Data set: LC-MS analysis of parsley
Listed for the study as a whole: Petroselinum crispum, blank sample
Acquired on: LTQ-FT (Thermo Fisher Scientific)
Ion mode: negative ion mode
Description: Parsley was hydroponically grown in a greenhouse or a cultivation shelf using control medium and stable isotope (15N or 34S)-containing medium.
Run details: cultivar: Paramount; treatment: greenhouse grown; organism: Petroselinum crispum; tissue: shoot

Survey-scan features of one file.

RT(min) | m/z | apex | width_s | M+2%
45.94 | 1472.7216 | 4.7e4 | 11 | -
45.94 | 549.2561 | 4.7e4 | 13 | -
45.94 | 1472.3880 | 3.8e4 | 9 | -
45.94 | 1473.0575 | 3.7e4 | 11 | -
45.94 | 1453.3726 | 3.0e4 | 11 | -
45.98 | 1453.7086 | 3.4e4 | 9 | -
45.98 | 1412.3693 | 2.7e4 | 22 | -
45.98 | 1453.0399 | 2.4e4 | 24 | -
45.98 | 923.2299 | 2.0e4 | 11 | -
46.01 | 981.3263 | 5.1e4 | 47 | 18
46.01 | 581.5933 | 4.7e4 | 12 | -
46.01 | 526.2024 | 4.7e4 | 14 | -
46.01 | 650.0137 | 4.1e4 | 12 | -
46.05 | 626.1362 | 6.0e4 | 28 | -
46.05 | 1315.3390 | 3.8e4 | 19 | -
46.05 | 564.1322 | 3.7e4 | 19 | -
46.05 | 995.2672 | 3.6e4 | 17 | 28
46.05 | 1169.3359 | 3.3e4 | 16 | -
46.05 | 269.0459 | 2.7e4 | 28 | -
46.05 | 605.1879 | 2.6e4 | 16 | -
46.05 | 1410.2892 | 1.9e4 | 28 | -
46.09 | 388.1698 | 4.1e4 | 15 | -
46.09 | 690.6755 | 3.3e4 | 17 | -
46.14 | 863.3195 | 8.2e4 | 15 | -
46.14 | 1130.2967 | 7.1e4 | 30 | -
46.14 | 1343.3720 | 4.9e4 | 15 | -
46.14 | 1061.2971 | 4.7e4 | 13 | -
46.14 | 669.2402 | 4.6e4 | 21 | -
46.14 | 736.7133 | 3.1e4 | 17 | -
46.18 | 609.1318 | 3.1e4 | 26 | -
46.18 | 599.1176 | 3.0e4 | 34 | -
46.22 | 563.1257 | 6.8e4 | 28 | -
46.22 | 463.2189 | 6.5e4 | 12 | -
46.22 | 899.2828 | 3.8e4 | 24 | -
46.22 | 895.3816 | 3.6e4 | 10 | -
46.22 | 909.2570 | 3.4e4 | 12 | -
46.22 | 1053.3469 | 3.3e4 | 26 | -
46.22 | 770.1938 | 3.0e4 | 31 | -
46.22 | 841.4079 | 2.1e4 | 17 | -
46.22 | 1233.3885 | 1.9e4 | 15 | -
46.26 | 526.2098 | 6.4e4 | 24 | -
46.26 | 650.0247 | 5.7e4 | 14 | -
46.26 | 859.2301 | 5.3e4 | 16 | -
46.26 | 613.9117 | 4.8e4 | 17 | -
46.26 | 480.4532 | 4.4e4 | 12 | -
46.26 | 736.6857 | 4.1e4 | 24 | -
46.26 | 690.6506 | 3.9e4 | 12 | -
46.26 | 1077.8309 | 3.1e4 | 12 | -
46.26 | 1105.0207 | 3.0e4 | 12 | -
46.26 | 442.0231 | 2.9e4 | 28 | -
46.26 | 1027.3676 | 2.9e4 | 10 | -
46.26 | 869.1639 | 2.5e4 | 19 | -
46.26 | 409.2772 | 2.5e4 | 17 | -
46.26 | 850.0248 | 2.5e4 | 12 | -
46.26 | 789.3142 | 2.3e4 | 28 | -
46.26 | 653.2088 | 2.3e4 | 14 | -
46.26 | 356.4678 | 2.3e4 | 12 | -
46.26 | 868.2167 | 2.2e4 | 33 | -
46.26 | 511.2401 | 2.1e4 | 12 | -
46.26 | 920.8588 | 2.0e4 | 24 | -
46.26 | 334.8637 | 2.0e4 | 17 | -
46.26 | 875.3185 | 1.8e4 | 17 | -
46.30 | 581.6067 | 5.3e4 | 24 | -
46.30 | 1073.3739 | 4.0e4 | 14 | -
46.30 | 736.6937 | 3.3e4 | 14 | -
46.30 | 552.5278 | 3.2e4 | 37 | -
46.30 | 1217.3586 | 2.6e4 | 12 | -
46.30 | 1017.3463 | 2.0e4 | 14 | -
46.30 | 334.8684 | 1.8e4 | 34 | -
46.34 | 526.2141 | 4.6e4 | 17 | -
46.34 | 613.9179 | 3.9e4 | 34 | -
46.34 | 1037.3514 | 3.6e4 | 20 | -
46.34 | 269.0460 | 3.4e4 | 22 | -
46.34 | 480.4560 | 3.2e4 | 23 | -
46.34 | 839.2258 | 3.1e4 | 22 | -
46.34 | 607.2037 | 2.4e4 | 18 | -
46.34 | 891.3498 | 2.0e4 | 11 | -
46.37 | 1051.3316 | 6.9e4 | 15 | -
46.37 | 341.1247 | 6.4e4 | 15 | -
46.37 | 1059.2820 | 5.7e4 | 13 | -
46.37 | 831.2935 | 5.4e4 | 13 | -
46.37 | 723.1412 | 5.0e4 | 13 | -
46.37 | 695.3498 | 4.4e4 | 15 | -
46.37 | 609.2192 | 3.7e4 | 17 | -
46.37 | 905.2728 | 3.4e4 | 13 | -
46.37 | 1173.3677 | 3.3e4 | 15 | -
46.37 | 871.1944 | 3.2e4 | 15 | -
46.37 | 1341.3558 | 3.1e4 | 13 | -
46.37 | 979.3107 | 3.1e4 | 22 | -
46.37 | 679.1518 | 2.9e4 | 15 | -
46.37 | 893.3306 | 2.3e4 | 13 | -
46.37 | 709.2728 | 2.1e4 | 21 | -
46.41 | 769.2560 | 7.8e4 | 12 | -
46.41 | 781.1831 | 6.1e4 | 19 | -
46.41 | 581.6167 | 4.9e4 | 24 | -
46.41 | 859.2880 | 2.8e4 | 22 | -
46.44 | 801.2257 | 5.2e4 | 12 | -
46.44 | 677.3422 | 4.2e4 | 12 | -
46.44 | 565.2296 | 3.8e4 | 15 | -
46.44 | 841.2043 | 3.8e4 | 12 | -
46.44 | 991.2346 | 3.2e4 | 15 | -
46.44 | 915.3150 | 3.1e4 | 12 | -
46.44 | 611.1985 | 2.8e4 | 17 | -
46.44 | 847.2326 | 2.3e4 | 12 | -
46.44 | 801.2831 | 2.3e4 | 13 | -
46.44 | 983.3440 | 2.1e4 | 10 | -
46.48 | 427.1249 | 6.7e4 | 17 | -
46.48 | 769.3866 | 3.5e4 | 32 | -
46.48 | 179.0712 | 2.7e4 | 19 | -
46.48 | 843.2935 | 2.6e4 | 15 | -
46.48 | 1029.4199 | 2.3e4 | 15 | -
46.48 | 615.1930 | 2.0e4 | 29 | -
46.48 | 1424.8716 | 1.9e4 | 10 | -
46.51 | 489.1983 | 7.8e4 | 17 | -
46.51 | 860.2197 | 5.9e4 | 13 | -
46.51 | 871.3242 | 5.2e4 | 13 | -
46.51 | 1142.2946 | 4.2e4 | 10 | -
46.51 | 429.1405 | 4.1e4 | 19 | -
46.51 | 443.1928 | 3.8e4 | 15 | -
46.51 | 845.3094 | 3.8e4 | 15 | -
46.51 | 881.2358 | 3.6e4 | 15 | -
46.51 | 767.2258 | 3.4e4 | 15 | -
46.51 | 893.4026 | 2.9e4 | 13 | -
46.51 | 373.1873 | 1.9e4 | 15 | -
46.51 | 855.3872 | 1.8e4 | 22 | -
46.55 | 1157.8032 | 5.6e4 | 16 | -
46.55 | 465.2710 | 5.5e4 | 20 | -
46.55 | 1439.3734 | 2.4e4 | 11 | -
46.59 | 526.2447 | 4.1e4 | 16 | -
46.59 | 693.2773 | 4.1e4 | 22 | -
46.59 | 875.2248 | 3.3e4 | 18 | -
46.59 | 1454.3795 | 3.2e4 | 12 | -
46.59 | 480.4846 | 3.2e4 | 12 | -
46.59 | 1025.3143 | 3.0e4 | 18 | -
46.59 | 767.3708 | 2.5e4 | 24 | -
46.59 | 691.2620 | 2.3e4 | 18 | -
46.59 | 1011.2415 | 2.3e4 | 22 | -
46.59 | 931.4394 | 2.2e4 | 9 | -
46.59 | 1059.4285 | 2.1e4 | 20 | -
46.59 | 503.2541 | 1.9e4 | 18 | -
46.62 | 736.7121 | 2.7e4 | 38 | -
46.62 | 529.2871 | 1.9e4 | 14 | -
46.66 | 1172.3059 | 4.7e4 | 16 | -
46.66 | 1469.3816 | 4.1e4 | 14 | -
46.66 | 1484.3887 | 4.0e4 | 9 | -
46.66 | 656.1467 | 3.3e4 | 18 | -
46.66 | 727.1723 | 2.5e4 | 18 | -
46.70 | 591.2659 | 5.0e4 | 15 | -
46.70 | 526.2326 | 3.6e4 | 40 | -
46.70 | 639.1414 | 2.8e4 | 18 | -
46.70 | 690.6686 | 2.6e4 | 42 | -
46.70 | 1173.8112 | 2.5e4 | 11 | -
46.74 | 1137.3319 | 7.7e4 | 15 | 21
46.74 | 697.3648 | 5.7e4 | 20 | -
46.74 | 1005.2519 | 5.1e4 | 31 | 16
46.74 | 1199.3475 | 2.1e4 | 18 | -
46.74 | 552.5419 | 2.0e4 | 30 | -
46.78 | 703.2818 | 2.6e4 | 13 | -
46.78 | 1187.3674 | 2.3e4 | 13 | -
46.78 | 931.2152 | 2.2e4 | 10 | -
46.78 | 1107.3198 | 2.2e4 | 15 | -
46.78 | 1013.3142 | 1.9e4 | 24 | -
46.81 | 897.2670 | 3.5e4 | 22 | -
46.81 | 549.2195 | 3.4e4 | 17 | -
46.81 | 605.1877 | 3.2e4 | 20 | -
46.81 | 901.2047 | 2.7e4 | 12 | -
46.81 | 651.2672 | 2.0e4 | 39 | -
46.84 | 1033.2830 | 8.2e4 | 12 | 13
46.84 | 367.1037 | 6.8e4 | 20 | -
46.84 | 325.0933 | 4.9e4 | 18 | -
46.84 | 939.2781 | 4.6e4 | 15 | -
46.84 | 911.2184 | 2.4e4 | 13 | -
46.87 | 1229.2843 | 5.8e4 | 11 | 24
46.87 | 1135.2798 | 3.2e4 | 11 | -
46.87 | 931.4396 | 2.2e4 | 13 | -
46.87 | 962.2159 | 1.9e4 | 9 | -
46.91 | 651.1568 | 4.0e4 | 13 | -
46.91 | 1259.7967 | 2.1e4 | 9 | -
46.91 | 1208.2969 | 1.9e4 | 15 | -
46.96 | 1289.3050 | 6.0e4 | 14 | 35
46.96 | 1223.3021 | 4.6e4 | 16 | -
46.96 | 487.1827 | 2.7e4 | 20 | -
46.96 | 929.2934 | 2.1e4 | 19 | -
46.96 | 1405.3543 | 1.8e4 | 12 | -
46.99 | 1083.3568 | 9.5e4 | 14 | -
46.99 | 721.3682 | 2.9e4 | 14 | -
46.99 | 613.9209 | 2.8e4 | 27 | -
46.99 | 1172.8080 | 2.4e4 | 12 | -
46.99 | 552.5199 | 2.2e4 | 24 | -
46.99 | 442.0199 | 1.8e4 | 24 | -
47.03 | 963.2774 | 8.2e4 | 18 | 22
47.03 | 581.5996 | 4.0e4 | 34 | -
47.03 | 593.1333 | 3.8e4 | 20 | -
47.03 | 465.2707 | 3.4e4 | 16 | -
47.11 | 656.1465 | 6.6e4 | 18 | -
47.11 | 299.0565 | 5.9e4 | 26 | -
47.11 | 565.3234 | 3.0e4 | 16 | -
47.11 | 629.1278 | 2.8e4 | 23 | 37
47.11 | 650.0460 | 2.1e4 | 26 | -
47.14 | 650.0186 | 3.4e4 | 27 | -
47.14 | 841.4075 | 3.4e4 | 31 | -
47.14 | 613.9080 | 2.9e4 | 27 | -
47.14 | 690.6442 | 2.5e4 | 40 | -
47.14 | 593.1664 | 2.2e4 | 24 | -
47.14 | 1019.3037 | 2.1e4 | 18 | -
47.18 | 1009.3193 | 6.3e4 | 25 | -
47.18 | 581.5868 | 3.6e4 | 9 | -
47.18 | 526.1991 | 3.4e4 | 11 | -
47.18 | 1187.8122 | 3.2e4 | 16 | -
47.18 | 1469.3826 | 3.2e4 | 23 | -
47.18 | 480.4483 | 2.8e4 | 21 | -
47.18 | 552.5085 | 2.1e4 | 9 | -
47.18 | 442.0137 | 2.0e4 | 20 | -
47.21 | 1011.3357 | 4.6e4 | 23 | 20
47.21 | 736.6807 | 2.3e4 | 13 | -
47.21 | 650.0017 | 1.9e4 | 21 | -
47.21 | 613.8920 | 1.9e4 | 18 | -
47.25 | 633.1822 | 4.2e4 | 20 | -
47.25 | 621.2396 | 3.4e4 | 14 | -
47.25 | 623.2552 | 3.2e4 | 17 | -
47.25 | 1051.3670 | 2.4e4 | 18 | -
47.25 | 903.2563 | 2.4e4 | 14 | -
47.29 | 1073.3731 | 9.1e4 | 14 | 19
47.29 | 697.1616 | 2.2e4 | 40 | -
47.29 | 567.3391 | 2.0e4 | 22 | -
47.32 | 526.2185 | 3.3e4 | 12 | -
47.32 | 581.6090 | 3.3e4 | 7 | -
47.32 | 650.0324 | 3.0e4 | 7 | -
47.32 | 783.3653 | 2.8e4 | 53 | -
47.32 | 736.7045 | 2.3e4 | 24 | -
47.32 | 690.6574 | 2.2e4 | 42 | -
47.32 | 1059.3574 | 2.2e4 | 9 | -
47.34 | 1085.3722 | 9.9e4 | 13 | 22
47.34 | 417.2133 | 5.7e4 | 13 | -
47.34 | 547.2799 | 5.0e4 | 13 | -
47.34 | 1127.2531 | 4.1e4 | 30 | 20
47.34 | 835.3602 | 3.2e4 | 13 | -
47.34 | 971.4340 | 2.0e4 | 9 | -
47.34 | 767.3704 | 2.0e4 | 26 | -
47.34 | 447.0936 | 1.9e4 | 13 | -
47.37 | 899.4130 | 6.6e4 | 9 | -
47.37 | 533.0942 | 6.0e4 | 13 | -
47.37 | 983.4354 | 2.2e4 | 11 | -
47.37 | 633.2568 | 1.8e4 | 44 | -
47.40 | 489.1043 | 6.2e4 | 15 | -
47.40 | 623.1618 | 4.1e4 | 50 | -
47.40 | 801.4133 | 4.0e4 | 11 | -
47.40 | 1055.3626 | 2.7e4 | 13 | -
47.40 | 855.3871 | 2.5e4 | 26 | -
47.40 | 953.2935 | 2.2e4 | 9 | -
47.40 | 781.1825 | 2.1e4 | 17 | -
47.43 | 564.1444 | 8.6e4 | 62 | -
47.43 | 581.6206 | 4.1e4 | 14 | -
47.43 | 480.4717 | 2.6e4 | 25 | -
47.43 | 877.4079 | 1.8e4 | 13 | -
47.47 | 1141.3629 | 8.4e4 | 14 | 21
47.47 | 1049.2424 | 6.4e4 | 16 | 18
47.47 | 526.2299 | 4.0e4 | 22 | -
47.47 | 519.2087 | 3.6e4 | 14 | -
47.47 | 1183.2445 | 2.1e4 | 12 | -
47.50 | 581.6407 | 3.2e4 | 15 | -
47.50 | 526.2481 | 2.9e4 | 12 | -
47.50 | 650.0675 | 2.8e4 | 7 | -
47.50 | 1123.3516 | 2.5e4 | 16 | -
47.50 | 613.9552 | 2.4e4 | 9 | -
47.50 | 552.5589 | 1.9e4 | 10 | -
47.54 | 699.3444 | 6.4e4 | 15 | -
47.54 | 974.2157 | 5.1e4 | 11 | -
47.54 | 1107.3575 | 4.3e4 | 13 | -
47.54 | 1271.2962 | 2.5e4 | 13 | -
47.54 | 552.5323 | 2.3e4 | 17 | -
47.54 | 1256.2903 | 2.0e4 | 13 | -
47.54 | 475.1250 | 1.8e4 | 21 | -
47.58 | 1299.7924 | 6.5e4 | 11 | -
47.58 | 1067.3271 | 6.4e4 | 13 | -
47.58 | 650.0342 | 3.1e4 | 19 | -
47.58 | 593.2817 | 3.0e4 | 27 | -
47.58 | 1300.2362 | 2.6e4 | 6 | -
47.58 | 649.1589 | 2.3e4 | 16 | -
47.58 | 1125.2734 | 2.3e4 | 15 | -
47.58 | 413.2184 | 2.1e4 | 28 | -
47.58 | 823.2305 | 1.8e4 | 13 | -
47.58 | 373.1871 | 1.8e4 | 23 | -
47.61 | 599.2560 | 4.5e4 | 15 | -
47.61 | 1001.4450 | 2.7e4 | 28 | -
47.61 | 975.1875 | 2.7e4 | 15 | 32
47.61 | 269.0459 | 1.9e4 | 27 | -
47.65 | 661.2510 | 3.8e4 | 19 | -
47.65 | 781.3492 | 2.8e4 | 23 | -
47.65 | 1345.2943 | 1.9e4 | 15 | 34
47.68 | 477.1042 | 6.9e4 | 18 | -
47.68 | 1003.4611 | 2.6e4 | 34 | -
47.68 | 245.0823 | 2.4e4 | 21 | -
47.68 | 1099.2215 | 2.3e4 | 12 | -
47.68 | 791.2404 | 2.1e4 | 17 | -
47.68 | 487.1826 | 2.0e4 | 14 | -
47.68 | 841.2045 | 1.9e4 | 14 | -
47.72 | 591.2661 | 7.1e4 | 14 | -
47.72 | 487.1461 | 6.5e4 | 21 | -
47.72 | 623.2558 | 4.1e4 | 16 | -
47.72 | 441.1769 | 2.0e4 | 12 | -
47.72 | 677.2663 | 1.9e4 | 25 | -
47.75 | 325.0391 | 3.8e4 | 29 | -
47.75 | 581.6305 | 2.8e4 | 27 | -
47.75 | 650.0525 | 2.4e4 | 21 | -
47.75 | 526.2359 | 2.4e4 | 27 | -
47.75 | 613.9388 | 2.1e4 | 21 | -
47.75 | 690.6807 | 1.8e4 | 21 | -
47.78 | 569.3546 | 3.2e4 | 16 | -
47.78 | 575.2715 | 3.1e4 | 15 | -
47.78 | 1041.3095 | 2.9e4 | 12 | -
47.78 | 531.1725 | 2.4e4 | 21 | -
47.82 | 821.2506 | 5.6e4 | 12 | -
47.82 | 531.2815 | 2.7e4 | 17 | -
47.85 | 898.3624 | 8.5e4 | 10 | 12
47.85 | 929.4240 | 6.9e4 | 29 | -
47.85 | 529.1393 | 2.8e4 | 18 | -
47.85 | 551.2716 | 2.3e4 | 18 | -
47.85 | 881.1775 | 2.0e4 | 13 | -
47.88 | 581.6024 | 3.1e4 | 13 | -
47.88 | 1025.2570 | 3.1e4 | 17 | -
47.88 | 526.2133 | 3.0e4 | 19 | -
47.88 | 650.0234 | 2.9e4 | 17 | -
47.88 | 613.9126 | 2.3e4 | 13 | -
47.88 | 690.6487 | 2.0e4 | 15 | -
47.88 | 480.4567 | 1.9e4 | 25 | -
47.92 | 995.2465 | 3.8e4 | 15 | -
47.92 | 661.2710 | 1.9e4 | 31 | -
47.96 | 415.1614 | 4.9e4 | 16 | -
47.96 | 903.2568 | 3.8e4 | 15 | 18
48.00 | 831.3291 | 5.6e4 | 12 | -
48.00 | 417.1770 | 5.0e4 | 19 | -
48.00 | 479.2138 | 3.2e4 | 12 | -
48.00 | 853.3717 | 3.2e4 | 21 | -
48.00 | 671.2558 | 3.0e4 | 12 | -
48.00 | 1111.2579 | 2.7e4 | 10 | -
48.00 | 549.1832 | 2.7e4 | 16 | -
48.00 | 979.3096 | 2.6e4 | 18 | -
48.00 | 861.3774 | 2.5e4 | 10 | -
48.00 | 1109.3880 | 1.9e4 | 11 | -
48.03 | 445.2083 | 5.3e4 | 12 | -
48.03 | 899.3189 | 4.0e4 | 12 | -
48.03 | 927.4086 | 3.0e4 | 22 | -
48.03 | 887.3190 | 2.5e4 | 12 | -
48.03 | 785.3450 | 2.4e4 | 15 | -
48.03 | 427.1612 | 2.4e4 | 17 | -
48.03 | 473.1670 | 2.2e4 | 20 | -
48.06 | 679.1516 | 9.0e4 | 13 | -
48.06 | 559.1676 | 7.0e4 | 13 | -
48.06 | 635.1620 | 4.6e4 | 13 | -
48.06 | 669.2400 | 4.3e4 | 15 | -
48.06 | 883.3817 | 3.5e4 | 13 | -
48.06 | 373.1872 | 2.0e4 | 15 | -
48.09 | 1095.3571 | 5.8e4 | 11 | -
48.09 | 1213.2901 | 5.6e4 | 13 | -
48.09 | 519.2087 | 4.6e4 | 15 | -
48.09 | 1190.2704 | 3.9e4 | 11 | -
48.09 | 865.1952 | 3.4e4 | 9 | -
48.12 | 1067.3270 | 8.9e4 | 12 | -
48.12 | 581.6175 | 6.0e4 | 18 | -
48.12 | 1329.2999 | 5.9e4 | 11 | 39
48.12 | 721.1257 | 5.6e4 | 11 | -
48.12 | 526.2266 | 5.1e4 | 20 | -
48.12 | 650.0395 | 5.0e4 | 31 | -
48.12 | 613.9290 | 4.3e4 | 20 | -
48.12 | 480.4691 | 4.1e4 | 16 | -
48.12 | 545.1309 | 3.6e4 | 14 | -
48.12 | 1123.3516 | 3.6e4 | 12 | -
48.12 | 552.5373 | 3.2e4 | 20 | -
48.12 | 681.3705 | 2.8e4 | 13 | -
48.12 | 1257.2965 | 2.6e4 | 12 | -
48.12 | 442.0291 | 2.3e4 | 53 | -
48.12 | 687.2500 | 2.2e4 | 14 | -
48.12 | 1063.2947 | 2.2e4 | 18 | -
48.12 | 931.2158 | 2.2e4 | 11 | -
48.12 | 181.0722 | 2.2e4 | 27 | -
48.12 | 334.8722 | 1.9e4 | 23 | -
48.17 | 1093.3415 | 3.8e4 | 12 | -
48.17 | 442.0319 | 2.8e4 | 37 | -
48.17 | 269.0458 | 2.6e4 | 55 | -
48.17 | 1208.8278 | 2.4e4 | 10 | -
48.17 | 381.0614 | 2.1e4 | 19 | -
48.17 | 356.4773 | 1.8e4 | 21 | -
48.22 | 480.4773 | 4.0e4 | 16 | -
48.22 | 976.7231 | 3.5e4 | 43 | -
48.22 | 606.1412 | 2.6e4 | 24 | -
48.22 | 605.1674 | 2.6e4 | 45 | -
48.22 | 409.2975 | 2.6e4 | 26 | -
48.22 | 920.8866 | 2.4e4 | 33 | -
48.22 | 465.1983 | 2.1e4 | 16 | -
48.22 | 777.2244 | 1.9e4 | 14 | -
48.26 | 480.4496 | 3.1e4 | 8 | -
48.26 | 719.1830 | 2.9e4 | 19 | -
48.26 | 552.5158 | 2.3e4 | 12 | -
48.26 | 649.1000 | 1.9e4 | 12 | -
48.30 | 1301.2345 | 9.9e4 | 12 | -
48.30 | 581.6078 | 5.8e4 | 19 | -
48.30 | 736.6956 | 4.3e4 | 9 | -
48.30 | 690.6577 | 3.7e4 | 24 | -
48.30 | 1304.3051 | 3.2e4 | 31 | -
